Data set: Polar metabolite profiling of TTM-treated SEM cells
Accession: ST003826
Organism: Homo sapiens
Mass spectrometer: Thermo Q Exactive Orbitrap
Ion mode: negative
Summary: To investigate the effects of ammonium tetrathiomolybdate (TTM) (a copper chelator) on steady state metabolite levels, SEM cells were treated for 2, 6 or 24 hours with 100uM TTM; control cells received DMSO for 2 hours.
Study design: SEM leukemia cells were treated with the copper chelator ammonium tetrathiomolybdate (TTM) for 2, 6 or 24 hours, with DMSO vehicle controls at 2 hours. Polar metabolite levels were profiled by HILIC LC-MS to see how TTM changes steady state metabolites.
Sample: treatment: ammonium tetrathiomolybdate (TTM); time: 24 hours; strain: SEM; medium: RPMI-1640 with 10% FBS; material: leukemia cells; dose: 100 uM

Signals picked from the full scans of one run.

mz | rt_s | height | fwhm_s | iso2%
170.046 | 605 | 2.9e5 | 15 | -
400.069 | 605 | 2.8e5 | 8 | -
467.104 | 605 | 2.7e5 | 13 | -
291.083 | 607 | 4.4e5 | 96 | -
453.088 | 607 | 4.2e5 | 16 | -
429.067 | 607 | 2.8e5 | 15 | -
438.125 | 607 | 2.6e5 | 20 | -
394.938 | 607 | 2.2e5 | 12 | -
316.067 | 608 | 1.4e6 | 16 | -
186.038 | 608 | 7.3e5 | 18 | -
98.025 | 608 | 5.7e5 | 44 | -
307.030 | 608 | 4.9e5 | 30 | -
229.054 | 608 | 3.5e5 | 20 | -
426.954 | 608 | 3.3e5 | 42 | -
406.099 | 608 | 3.1e5 | 20 | -
171.066 | 608 | 2.8e5 | 38 | -
260.049 | 608 | 2.5e5 | 10 | -
312.072 | 608 | 2.0e5 | 16 | -
280.067 | 609 | 2.5e6 | 13 | -
252.072 | 609 | 2.1e6 | 15 | -
193.014 | 609 | 9.9e5 | 14 | -
269.030 | 609 | 7.6e5 | 59 | -
185.045 | 609 | 6.1e5 | 31 | -
398.073 | 609 | 3.0e5 | 12 | -
333.082 | 609 | 2.9e5 | 29 | -
324.093 | 609 | 2.1e5 | 10 | -
250.056 | 610 | 2.3e6 | 27 | -
363.056 | 610 | 2.0e6 | 17 | -
341.072 | 610 | 1.9e6 | 24 | -
290.051 | 610 | 1.7e6 | 21 | -
291.071 | 610 | 1.5e6 | 12 | -
113.024 | 610 | 9.0e5 | 45 | -
230.067 | 610 | 5.2e5 | 60 | -
225.040 | 610 | 4.9e5 | 21 | -
294.082 | 610 | 4.9e5 | 62 | -
351.074 | 610 | 4.4e5 | 16 | -
331.067 | 610 | 4.0e5 | 16 | -
213.004 | 610 | 3.3e5 | 22 | -
252.014 | 610 | 2.8e5 | 10 | -
403.088 | 610 | 2.1e5 | 14 | -
352.088 | 610 | 2.0e5 | 8 | -
189.040 | 611 | 1.7e6 | 15 | -
111.008 | 611 | 8.5e5 | 15 | -
310.057 | 611 | 2.6e5 | 30 | -
190.072 | 611 | 2.3e5 | 29 | -
380.064 | 612 | 2.2e6 | 9 | -
379.068 | 612 | 6.5e5 | 15 | -
347.040 | 612 | 2.4e5 | 9 | -
103.040 | 612 | 2.2e5 | 25 | -
227.201 | 612 | 2.2e5 | 24 | -
321.000 | 612 | 2.1e5 | 38 | -
384.057 | 614 | 3.1e6 | 20 | -
247.031 | 614 | 3.8e5 | 14 | -
101.024 | 615 | 1.6e6 | 22 | -
444.058 | 615 | 6.8e5 | 20 | -
243.014 | 615 | 5.5e5 | 28 | -
277.020 | 615 | 3.3e5 | 24 | -
377.012 | 615 | 2.6e5 | 8 | -
509.058 | 615 | 2.6e5 | 19 | -
433.062 | 615 | 2.5e5 | 9 | -
443.063 | 615 | 2.4e5 | 15 | -
282.082 | 616 | 1.1e6 | 16 | -
393.048 | 616 | 3.9e5 | 14 | -
497.058 | 616 | 3.4e5 | 20 | -
161.009 | 617 | 9.6e5 | 35 | -
350.089 | 617 | 3.8e5 | 24 | -
244.970 | 617 | 2.1e5 | 14 | -
456.992 | 618 | 5.0e5 | 12 | -
452.992 | 618 | 4.0e5 | 14 | -
215.067 | 618 | 3.0e5 | 12 | -
266.998 | 618 | 2.5e5 | 25 | -
459.000 | 619 | 6.7e5 | 16 | -
598.102 | 619 | 6.5e5 | 13 | -
118.051 | 619 | 6.3e5 | 17 | -
534.969 | 619 | 3.8e5 | 10 | -
499.056 | 619 | 3.7e5 | 13 | -
322.980 | 619 | 3.1e5 | 34 | -
189.021 | 619 | 2.7e5 | 22 | -
388.965 | 619 | 2.0e5 | 12 | -
437.018 | 620 | 2.9e6 | 14 | -
257.981 | 620 | 1.7e6 | 5 | -
228.996 | 620 | 1.6e6 | 19 | -
381.048 | 620 | 1.3e6 | 19 | -
307.047 | 620 | 1.2e6 | 6 | -
232.046 | 620 | 7.6e5 | 21 | -
602.986 | 620 | 5.8e5 | 10 | -
138.986 | 620 | 4.3e5 | 6 | -
310.988 | 620 | 4.0e5 | 20 | -
394.991 | 620 | 3.9e5 | 44 | -
77.013 | 620 | 3.4e5 | 9 | -
380.051 | 620 | 3.1e5 | 13 | -
260.992 | 620 | 2.5e5 | 34 | -
146.024 | 620 | 2.4e5 | 9 | -
474.973 | 620 | 2.4e5 | 9 | -
290.059 | 620 | 2.0e5 | 9 | -
438.981 | 622 | 5.2e5 | 13 | -
209.018 | 623 | 1.0e6 | 16 | -
118.998 | 623 | 7.6e5 | 20 | -
453.993 | 623 | 2.6e5 | 8 | -
137.036 | 623 | 2.4e5 | 9 | -
260.041 | 624 | 2.2e6 | 20 | -
419.046 | 624 | 1.2e6 | 14 | -
312.093 | 624 | 9.3e5 | 20 | -
127.003 | 624 | 4.0e5 | 12 | -
501.072 | 624 | 2.9e5 | 21 | -
445.062 | 624 | 2.4e5 | 16 | -
210.004 | 624 | 2.3e5 | 17 | -
251.040 | 625 | 2.6e6 | 36 | -
233.030 | 625 | 2.2e6 | 60 | -
245.971 | 625 | 1.8e6 | 17 | -
302.051 | 625 | 1.1e6 | 25 | -
140.012 | 625 | 6.4e5 | 23 | -
97.029 | 625 | 6.4e5 | 10 | -
413.057 | 625 | 4.8e5 | 12 | -
261.108 | 625 | 2.6e5 | 6 | -
338.072 | 625 | 2.2e5 | 9 | -
201.051 | 625 | 2.0e5 | 19 | -
306.082 | 626 | 5.3e5 | 59 | -
416.083 | 626 | 2.1e5 | 7 | -
407.083 | 627 | 1.3e6 | 31 | -
480.981 | 627 | 3.8e5 | 20 | -
200.997 | 627 | 2.5e5 | 40 | -
259.057 | 627 | 2.0e5 | 9 | -
225.004 | 629 | 6.7e5 | 14 | -
333.059 | 629 | 5.9e5 | 10 | -
284.041 | 629 | 3.4e5 | 36 | -
335.025 | 629 | 2.4e5 | 10 | -
535.073 | 629 | 2.1e5 | 14 | -
407.008 | 630 | 1.3e6 | 13 | -
259.022 | 630 | 7.0e5 | 16 | -
313.020 | 630 | 5.2e5 | 26 | -
105.015 | 630 | 4.5e5 | 10 | -
157.087 | 630 | 2.2e5 | 23 | -
203.019 | 631 | 2.3e6 | 21 | -
385.026 | 631 | 2.0e6 | 16 | -
253.056 | 631 | 8.3e5 | 14 | -
337.041 | 631 | 7.4e5 | 24 | -
252.044 | 631 | 2.7e5 | 32 | -
448.073 | 631 | 2.6e5 | 16 | -
568.092 | 631 | 2.4e5 | 6 | -
248.041 | 632 | 6.8e5 | 34 | -
244.046 | 632 | 4.3e5 | 36 | -
350.053 | 632 | 3.5e5 | 23 | -
178.992 | 632 | 3.3e5 | 82 | -
266.051 | 632 | 2.2e5 | 6 | -
198.985 | 633 | 7.9e5 | 15 | -
420.059 | 633 | 3.3e5 | 7 | -
449.037 | 633 | 2.9e5 | 29 | -
398.978 | 633 | 2.5e5 | 14 | -
428.989 | 633 | 2.5e5 | 7 | -
392.971 | 633 | 2.5e5 | 9 | -
376.997 | 634 | 1.4e6 | 14 | -
280.977 | 634 | 5.3e5 | 16 | -
538.080 | 634 | 3.4e5 | 12 | -
366.009 | 634 | 2.7e5 | 16 | -
176.020 | 634 | 2.2e5 | 8 | -
350.041 | 636 | 3.2e6 | 5 | -
249.042 | 636 | 3.1e6 | 6 | -
308.068 | 636 | 2.3e6 | 7 | -
335.042 | 636 | 2.2e6 | 13 | -
291.016 | 636 | 1.9e6 | 15 | -
426.936 | 636 | 1.8e6 | 5 | -
381.048 | 636 | 1.7e6 | 5 | -
259.984 | 636 | 1.7e6 | 6 | -
337.058 | 636 | 1.7e6 | 5 | -
276.987 | 636 | 1.4e6 | 6 | -
152.988 | 636 | 1.3e6 | 5 | -
276.041 | 636 | 1.2e6 | 5 | -
306.052 | 636 | 1.2e6 | 7 | -
503.054 | 636 | 1.0e6 | 6 | -
295.885 | 636 | 7.7e5 | 5 | -
133.008 | 636 | 7.4e5 | 7 | -
260.992 | 636 | 5.3e5 | 5 | -
437.073 | 636 | 4.9e5 | 9 | -
297.882 | 636 | 4.8e5 | 8 | -
168.984 | 636 | 4.4e5 | 25 | -
407.062 | 636 | 4.0e5 | 17 | -
290.020 | 636 | 4.0e5 | 14 | -
110.991 | 636 | 4.0e5 | 13 | -
334.046 | 636 | 3.8e5 | 22 | -
264.044 | 636 | 3.6e5 | 35 | -
506.059 | 636 | 2.7e5 | 10 | -
386.029 | 636 | 2.6e5 | 16 | -
237.999 | 636 | 2.5e5 | 13 | -
151.040 | 636 | 2.3e5 | 12 | -
200.056 | 636 | 2.2e5 | 24 | -
419.063 | 636 | 2.1e5 | 14 | -
156.030 | 636 | 2.1e5 | 14 | -
348.025 | 637 | 3.0e6 | 21 | -
305.032 | 637 | 1.7e6 | 14 | -
247.026 | 637 | 1.6e6 | 14 | -
219.031 | 637 | 1.1e6 | 14 | -
274.025 | 637 | 5.5e5 | 9 | -
336.093 | 637 | 3.3e5 | 30 | -
421.061 | 637 | 2.3e5 | 15 | -
430.043 | 637 | 2.3e5 | 14 | -
237.025 | 638 | 2.5e6 | 17 | -
275.021 | 638 | 1.9e6 | 9 | -
71.014 | 638 | 8.4e5 | 14 | -
270.061 | 638 | 5.7e5 | 16 | -
352.981 | 638 | 5.0e5 | 10 | -
246.030 | 638 | 4.3e5 | 12 | -
304.036 | 638 | 3.9e5 | 12 | -
189.004 | 638 | 3.9e5 | 19 | -
377.052 | 638 | 3.2e5 | 13 | -
105.022 | 639 | 9.8e5 | 17 | -
168.990 | 639 | 9.2e5 | 13 | -
428.028 | 639 | 3.0e5 | 19 | -
421.042 | 640 | 1.6e6 | 16 | -
350.072 | 640 | 1.2e6 | 21 | -
445.053 | 640 | 1.1e6 | 13 | -
444.062 | 640 | 8.7e5 | 14 | -
133.009 | 640 | 7.2e5 | 12 | -
86.025 | 640 | 7.1e5 | 17 | -
133.019 | 640 | 7.1e5 | 12 | -
436.034 | 640 | 4.3e5 | 6 | -
347.002 | 640 | 4.2e5 | 10 | -
306.046 | 640 | 3.0e5 | 21 | -
73.029 | 640 | 2.6e5 | 45 | -
386.072 | 640 | 2.4e5 | 13 | -
414.051 | 641 | 1.9e6 | 10 | -
219.014 | 641 | 1.2e6 | 14 | -
378.048 | 641 | 9.7e5 | 10 | -
527.955 | 641 | 6.9e5 | 14 | -
365.053 | 641 | 5.8e5 | 13 | -
408.059 | 641 | 5.5e5 | 21 | -
263.475 | 641 | 4.9e5 | 23 | -
579.064 | 641 | 4.1e5 | 10 | -
286.056 | 641 | 2.9e5 | 62 | -
109.029 | 641 | 2.1e5 | 37 | -
226.035 | 642 | 1.3e6 | 16 | -
426.021 | 642 | 1.1e6 | 16 | -
373.041 | 642 | 6.1e5 | 27 | -
158.009 | 642 | 3.5e5 | 14 | -
384.039 | 642 | 3.3e5 | 21 | -
99.009 | 644 | 2.3e6 | 16 | -
154.014 | 644 | 1.5e6 | 31 | -
161.045 | 644 | 9.8e5 | 15 | -
507.043 | 644 | 9.6e5 | 10 | -
449.093 | 644 | 2.6e5 | 34 | -
361.077 | 644 | 2.5e5 | 10 | -
78.959 | 644 | 2.3e5 | 19 | -
134.046 | 645 | 2.9e6 | 12 | -
204.051 | 645 | 2.3e6 | 16 | -
206.030 | 645 | 2.2e6 | 10 | -
392.027 | 645 | 2.0e6 | 9 | -
146.009 | 645 | 1.8e6 | 13 | -
403.032 | 645 | 9.9e5 | 10 | -
74.025 | 645 | 8.8e5 | 16 | -
391.032 | 645 | 7.9e5 | 13 | -
162.040 | 645 | 6.1e5 | 14 | -
289.033 | 645 | 4.1e5 | 12 | -
118.004 | 645 | 3.4e5 | 50 | -
433.061 | 645 | 3.0e5 | 14 | -
461.037 | 645 | 2.7e5 | 17 | -
280.993 | 645 | 2.6e5 | 10 | -
282.025 | 645 | 2.4e5 | 23 | -
180.030 | 645 | 2.1e5 | 15 | -
366.067 | 645 | 2.1e5 | 9 | -
364.057 | 645 | 2.1e5 | 9 | -
414.067 | 646 | 2.6e6 | 17 | -
201.040 | 646 | 1.3e6 | 12 | -
335.006 | 646 | 6.1e5 | 10 | -
278.051 | 646 | 4.3e5 | 16 | -
447.077 | 646 | 2.4e5 | 8 | -
315.035 | 647 | 3.2e6 | 19 | -
497.058 | 647 | 9.3e5 | 14 | -
88.988 | 647 | 7.4e5 | 22 | -
282.054 | 647 | 3.8e5 | 20 | -
496.062 | 647 | 2.9e5 | 8 | -
342.046 | 647 | 2.8e5 | 9 | -
339.093 | 647 | 2.2e5 | 6 | -
149.009 | 648 | 2.3e6 | 12 | -
240.998 | 648 | 1.7e6 | 14 | -
377.017 | 648 | 1.2e6 | 12 | -
433.042 | 648 | 1.2e6 | 13 | -
451.052 | 648 | 1.1e6 | 28 | -
453.032 | 648 | 1.1e6 | 14 | -
537.053 | 648 | 8.1e5 | 12 | -
157.014 | 648 | 5.7e5 | 9 | -
343.030 | 648 | 4.7e5 | 39 | -
252.014 | 648 | 4.3e5 | 34 | -
481.063 | 648 | 4.2e5 | 47 | -
361.041 | 648 | 3.6e5 | 59 | -
200.997 | 648 | 3.2e5 | 45 | -
432.046 | 648 | 3.1e5 | 9 | -
493.063 | 648 | 2.4e5 | 25 | -
391.052 | 648 | 2.2e5 | 12 | -
452.048 | 649 | 2.5e6 | 22 | -
369.031 | 649 | 2.5e5 | 5 | -
260.992 | 649 | 2.1e5 | 16 | -
378.036 | 651 | 2.8e6 | 14 | -
426.981 | 651 | 1.5e6 | 20 | -
135.021 | 651 | 6.4e5 | 15 | -
526.071 | 651 | 6.0e5 | 12 | -
152.989 | 651 | 5.1e5 | 21 | -
257.981 | 651 | 4.2e5 | 7 | -
376.020 | 651 | 3.7e5 | 10 | -
324.057 | 651 | 3.3e5 | 10 | -
364.020 | 651 | 2.6e5 | 9 | -
148.994 | 651 | 2.1e5 | 8 | -
383.083 | 651 | 2.1e5 | 10 | -
527.068 | 652 | 1.9e6 | 12 | -
406.031 | 652 | 1.5e6 | 12 | -
409.043 | 652 | 1.3e6 | 15 | -
365.016 | 652 | 1.1e6 | 10 | -
272.041 | 652 | 1.1e6 | 31 | -
399.041 | 652 | 9.1e5 | 15 | -
118.014 | 652 | 6.9e5 | 13 | -
219.039 | 652 | 5.5e5 | 17 | -
308.062 | 652 | 3.4e5 | 48 | -
248.973 | 652 | 3.0e5 | 28 | -
173.009 | 653 | 2.2e6 | 13 | -
111.008 | 653 | 1.4e6 | 13 | -
240.014 | 653 | 1.2e6 | 15 | -
184.025 | 653 | 8.5e5 | 19 | -
463.052 | 653 | 7.0e5 | 19 | -
243.014 | 653 | 6.8e5 | 23 | -
307.030 | 653 | 4.4e5 | 39 | -
328.031 | 653 | 3.9e5 | 10 | -
228.015 | 653 | 3.3e5 | 22 | -
408.046 | 653 | 3.3e5 | 14 | -
439.052 | 653 | 3.2e5 | 23 | -
319.043 | 653 | 3.0e5 | 21 | -
402.067 | 653 | 2.8e5 | 5 | -
325.020 | 653 | 2.4e5 | 24 | -
294.179 | 653 | 2.2e5 | 9 | -
456.992 | 654 | 3.2e6 | 17 | -
307.047 | 654 | 2.5e6 | 14 | -
295.067 | 654 | 2.2e6 | 25 | -
279.052 | 654 | 1.4e6 | 20 | -
458.902 | 654 | 8.6e5 | 35 | -
495.043 | 654 | 7.3e5 | 17 | -
310.988 | 654 | 5.7e5 | 35 | -
105.757 | 654 | 5.0e5 | 16 | -
541.064 | 654 | 4.1e5 | 17 | -
157.050 | 654 | 2.7e5 | 60 | -
393.980 | 654 | 2.5e5 | 7 | -
88.988 | 655 | 1.7e6 | 20 | -
286.919 | 655 | 4.2e5 | 41 | -
208.046 | 655 | 2.7e5 | 14 | -
278.056 | 655 | 2.3e5 | 8 | -
438.981 | 656 | 5.4e5 | 14 | -
452.992 | 656 | 5.4e5 | 21 | -
266.051 | 656 | 5.4e5 | 27 | -
89.006 | 656 | 4.4e5 | 7 | -
321.000 | 656 | 2.9e5 | 35 | -
469.045 | 656 | 2.9e5 | 8 | -
182.997 | 656 | 2.3e5 | 7 | -
504.959 | 656 | 2.3e5 | 12 | -
402.994 | 658 | 5.0e5 | 15 | -
327.035 | 658 | 3.0e5 | 22 | -
392.083 | 658 | 2.2e5 | 9 | -
380.083 | 658 | 2.2e5 | 32 | -
350.041 | 659 | 1.2e6 | 27 | -
534.969 | 659 | 8.0e5 | 16 | -
352.041 | 659 | 7.0e5 | 25 | -
276.044 | 659 | 6.9e5 | 17 | -
262.028 | 659 | 4.8e5 | 21 | -
434.061 | 659 | 4.7e5 | 24 | -
134.987 | 659 | 4.4e5 | 13 | -
346.041 | 659 | 3.3e5 | 16 | -
183.030 | 659 | 2.6e5 | 40 | -
453.088 | 659 | 2.6e5 | 41 | -
230.066 | 659 | 2.2e5 | 16 | -
117.019 | 660 | 1.9e6 | 7 | -
435.058 | 660 | 1.6e6 | 22 | -
416.039 | 660 | 8.4e5 | 14 | -
491.048 | 660 | 6.2e5 | 22 | -
135.073 | 660 | 3.9e5 | 17 | -
267.014 | 660 | 3.7e5 | 26 | -
385.099 | 660 | 2.8e5 | 27 | -
169.007 | 660 | 2.3e5 | 31 | -
136.994 | 660 | 2.0e5 | 14 | -
399.056 | 660 | 2.0e5 | 22 | -
135.041 | 661 | 3.4e5 | 21 | -
98.967 | 661 | 3.1e5 | 61 | -
97.029 | 661 | 2.9e5 | 7 | -
243.062 | 661 | 2.4e5 | 10 | -
229.035 | 662 | 1.1e6 | 17 | -
362.051 | 662 | 4.4e5 | 12 | -
227.019 | 662 | 4.2e5 | 22 | -
460.899 | 662 | 4.0e5 | 57 | -
429.052 | 662 | 3.5e5 | 12 | -
134.989 | 662 | 3.3e5 | 12 | -
100.985 | 662 | 3.0e5 | 19 | -
362.017 | 662 | 2.9e5 | 10 | -
175.036 | 662 | 2.5e5 | 17 | -
306.939 | 662 | 2.3e5 | 14 | -
509.057 | 662 | 2.2e5 | 23 | -
275.051 | 663 | 8.3e5 | 12 | -
458.999 | 663 | 6.7e5 | 30 | -
132.030 | 663 | 5.5e5 | 20 | -
483.061 | 663 | 3.3e5 | 7 | -
598.102 | 663 | 3.1e5 | 13 | -
305.061 | 663 | 2.7e5 | 17 | -
112.937 | 663 | 2.6e5 | 22 | -
189.040 | 663 | 2.5e5 | 16 | -
414.050 | 663 | 2.2e5 | 12 | -
437.037 | 664 | 1.7e6 | 21 | -
